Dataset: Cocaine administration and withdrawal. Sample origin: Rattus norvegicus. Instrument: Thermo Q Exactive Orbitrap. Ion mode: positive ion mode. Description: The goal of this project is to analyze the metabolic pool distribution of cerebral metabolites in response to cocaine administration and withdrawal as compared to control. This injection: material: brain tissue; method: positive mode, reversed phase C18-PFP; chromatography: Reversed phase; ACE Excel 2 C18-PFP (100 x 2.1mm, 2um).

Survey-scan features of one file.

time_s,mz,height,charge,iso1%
319,101.2,1.2e5,-,-
319,167.1,8.4e4,-,-
319,268.5,3.7e4,-,-
319,402.3,3.6e4,-,-
319,608.3,3.4e4,-,-
319,308.2,3.3e4,-,-
319,669.0,2.6e4,-,-
320,371.3,5.7e4,-,-
320,191.2,5.7e4,-,-
320,257.0,4.7e4,-,-
320,609.4,2.9e4,-,-
320,348.2,2.8e4,-,-
320,192.3,2.7e4,-,-
320,372.3,2.7e4,-,-
320,613.3,2.7e4,-,-
320,593.4,2.6e4,-,-
320,273.1,6.0e4,-,-
320,297.2,2.7e4,-,-
321,718.3,5.0e4,-,-
321,719.2,3.9e4,-,-
321,252.2,2.8e4,-,-
321,701.0,2.7e4,-,-
321,873.5,8.1e4,1,41
321,401.3,4.4e4,-,-
321,282.5,3.5e4,-,-
321,239.2,3.2e4,-,-
321,287.1,3.1e4,-,-
321,304.1,8.5e4,-,-
321,295.3,5.9e4,-,-
321,309.2,4.6e4,-,-
321,357.3,3.8e4,-,-
321,293.2,3.3e4,-,-
321,315.2,3.0e4,-,-
321,440.4,2.7e4,-,-
322,312.3,4.3e4,-,-
322,317.2,4.3e4,-,-
322,305.3,3.0e4,-,-
322,405.4,4.0e4,-,-
322,400.2,3.4e4,-,-
322,610.3,3.4e4,-,-
